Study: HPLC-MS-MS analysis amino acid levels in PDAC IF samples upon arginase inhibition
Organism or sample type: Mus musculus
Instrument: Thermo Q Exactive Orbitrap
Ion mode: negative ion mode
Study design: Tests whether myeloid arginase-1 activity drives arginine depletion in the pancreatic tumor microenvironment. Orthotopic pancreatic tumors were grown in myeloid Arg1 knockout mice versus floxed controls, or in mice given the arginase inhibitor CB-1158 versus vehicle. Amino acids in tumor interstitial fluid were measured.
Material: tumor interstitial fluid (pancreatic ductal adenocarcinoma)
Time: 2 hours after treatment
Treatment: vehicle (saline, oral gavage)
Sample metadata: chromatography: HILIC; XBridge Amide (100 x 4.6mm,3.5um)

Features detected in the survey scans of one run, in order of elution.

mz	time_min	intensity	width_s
131.0907	9.10	2.2e5	26
268.9833	9.10	2.1e5	14
499.1069	9.10	9.3e4	9
228.0645	9.10	7.8e4	16
212.0331	9.10	6.6e4	13
289.9949	9.10	5.3e4	11
108.9019	9.10	5.2e4	24
387.1145	9.10	4.7e4	11
419.3294	9.10	3.9e4	13
387.9724	9.10	3.1e4	6
172.0019	9.13	2.9e5	23
157.1970	9.13	1.7e5	10
266.9678	9.13	1.6e5	12
314.9801	9.13	1.5e5	13
426.8778	9.13	1.3e5	10
408.9118	9.13	1.3e5	11
274.1044	9.13	1.0e5	12
366.9608	9.13	1.0e5	10
364.9451	9.13	1.0e5	9
326.9891	9.13	9.9e4	11
439.0863	9.13	9.2e4	10
172.9858	9.13	9.1e4	16
268.9470	9.13	8.5e4	10
404.9170	9.13	8.4e4	7
281.0877	9.13	7.2e4	10
412.9575	9.13	6.9e4	13
330.8799	9.13	6.0e4	10
78.9593	9.13	4.6e4	14
226.0124	9.13	4.3e4	16
97.0291	9.13	4.2e4	14
350.0164	9.13	4.1e4	9
338.9296	9.15	5.4e5	11
229.0120	9.15	4.7e5	16
240.9522	9.15	3.8e5	11
436.9070	9.15	2.4e5	10
310.9344	9.15	2.0e5	11
156.7835	9.15	1.5e5	10
97.9769	9.15	1.2e5	10
356.9411	9.15	1.1e5	10
382.9559	9.15	1.0e5	11
284.9783	9.15	1.0e5	11
454.9186	9.15	1.0e5	10
438.9049	9.15	5.9e4	7
159.9652	9.15	5.7e4	13
263.0771	9.15	4.8e4	7
210.0285	9.15	4.5e4	6
242.9501	9.15	4.3e4	9
381.2418	9.15	4.0e4	7
280.2363	9.15	3.3e4	6
134.9436	9.17	6.2e5	14
323.0288	9.17	2.6e5	14
186.0174	9.17	2.3e5	16
139.9759	9.17	1.2e5	14
428.8754	9.17	9.2e4	10
143.9706	9.17	7.7e4	13
118.9308	9.17	7.1e4	14
360.9848	9.17	6.4e4	7
232.9208	9.17	4.9e4	7
158.9702	9.17	4.3e4	10
322.0451	9.17	4.2e4	9
353.2100	9.17	4.0e4	6
156.9386	9.20	4.9e5	11
328.9008	9.20	2.5e5	13
157.0036	9.20	1.7e5	14
330.8981	9.20	1.2e5	13
230.9235	9.20	1.1e5	14
156.9768	9.20	1.0e5	16
89.0478	9.20	1.0e5	9
281.9788	9.20	8.8e4	4
128.9596	9.20	8.1e4	11
337.0544	9.20	6.9e4	11
258.9637	9.20	4.2e4	10
157.0637	9.22	3.9e5	9
89.0280	9.22	1.6e5	36
392.9377	9.22	1.3e5	6
172.9579	9.22	1.0e5	9
322.9556	9.25	5.9e5	7
420.9329	9.25	2.8e5	7
312.9265	9.25	2.3e5	10
157.0139	9.25	2.0e5	10
294.9607	9.25	1.7e5	9
410.9037	9.25	1.6e5	7
214.9496	9.25	1.2e5	10
314.9240	9.25	1.1e5	9
300.0493	9.25	9.9e4	13
253.0095	9.25	9.4e4	9
324.9538	9.25	9.2e4	7
366.9821	9.25	7.2e4	6
224.9782	9.27	4.7e5	10
404.9591	9.27	4.2e5	8
96.9600	9.27	4.1e5	10
376.9641	9.27	2.0e5	7
178.9633	9.27	1.1e5	6
483.1336	9.27	9.3e4	6
194.9371	9.27	7.6e4	7
396.9835	9.27	5.1e4	19
486.9615	9.30	2.5e5	7
245.0765	9.30	1.9e5	26
394.9298	9.30	1.8e5	8
236.0653	9.30	1.5e5	26
476.9337	9.30	1.2e5	6
298.9500	9.30	1.2e5	13
298.9222	9.30	1.2e5	6
333.0592	9.30	1.1e5	9
458.9662	9.30	1.1e5	11
396.9271	9.30	1.0e5	6
145.0511	9.30	8.7e4	9
156.0278	9.32	3.5e5	26
296.9526	9.32	3.3e5	10
378.9561	9.32	3.0e5	17
360.9902	9.32	2.5e5	14
278.9867	9.32	2.3e5	13
200.9454	9.32	2.0e5	10
140.9936	9.32	2.0e5	10
112.9857	9.32	1.8e5	31
269.0044	9.32	1.3e5	13
156.9125	9.32	1.1e5	36
227.0652	9.32	8.9e4	11
80.2513	9.32	4.6e4	7
388.9849	9.34	7.9e5	14
460.9591	9.34	2.3e5	10
351.0078	9.34	1.6e5	11
442.9928	9.34	1.6e5	13
223.1087	9.34	1.2e5	7
433.0115	9.34	8.1e4	23
470.9881	9.37	3.8e5	14
380.9530	9.37	1.3e5	17
141.0348	9.39	7.1e5	24
141.7992	9.39	2.0e5	14
140.2405	9.39	2.0e5	14
222.9303	9.39	1.9e5	20
222.8956	9.39	1.5e5	19
223.0444	9.39	7.9e4	10
196.0588	9.39	6.9e4	11
82.0034	9.41	3.8e5	13
172.0311	9.41	2.0e5	33
200.9728	9.41	1.9e5	57
185.0431	9.41	1.7e5	31
155.0324	9.41	1.5e5	55
97.0265	9.41	1.3e5	24
102.9567	9.41	7.8e4	27
141.0063	9.44	6.7e5	30
140.9952	9.44	3.7e5	10
73.0296	9.44	3.4e5	10
141.3623	9.44	2.1e5	13
212.0904	9.44	1.8e5	58
225.0615	9.44	1.6e5	9
210.0388	9.44	9.6e4	20
223.0591	9.44	7.8e4	23
223.0109	9.46	5.5e5	47
335.0339	9.46	3.7e5	50
282.9757	9.46	2.8e5	55
223.0054	9.46	2.2e5	51
223.1419	9.46	1.9e5	24
387.2315	9.46	1.0e5	24
362.9820	9.48	8.2e5	45
444.9853	9.48	6.0e5	47
198.9754	9.48	5.6e5	57
170.0437	9.48	5.0e5	55
417.0374	9.48	3.7e5	11
321.0807	9.48	3.3e5	14
364.9790	9.48	3.2e5	50
215.0327	9.48	3.1e5	9
181.0716	9.48	2.7e5	7
305.0466	9.48	2.1e5	37
305.1647	9.48	1.4e5	14
141.0048	9.51	5.0e5	9
105.0457	9.51	9.6e4	20
252.0464	9.51	9.0e4	10
140.6681	9.53	1.8e5	40
141.3687	9.53	1.2e5	26
253.0307	9.55	5.5e5	50
387.0526	9.55	3.5e5	47
292.0107	9.55	2.9e5	34
140.6721	9.55	2.2e5	18
198.0749	9.55	1.9e5	34
141.0470	9.55	1.8e5	27
222.8978	9.55	1.8e5	41
117.2596	9.55	7.5e4	28
386.8224	9.55	7.2e4	16
127.9964	9.58	4.1e5	52
76.2576	9.58	2.2e5	48
129.0059	9.58	1.4e5	27
96.7584	9.58	1.3e5	47
183.0278	9.58	9.6e4	14
82.0033	9.60	3.3e5	13
140.6110	9.65	1.1e5	54
141.0346	9.67	6.2e5	4
141.0023	9.67	3.3e5	57
141.3630	9.67	2.0e5	37
140.6734	9.67	1.9e5	13
210.0077	9.67	1.7e5	11
129.0196	9.67	1.2e5	34
140.0092	9.67	1.0e5	20
305.0377	9.70	5.1e5	51
223.0292	9.70	5.1e5	52
223.0347	9.70	2.6e5	52
140.2392	9.70	2.1e5	18
223.1084	9.70	1.7e5	10
308.0309	9.70	1.7e5	30
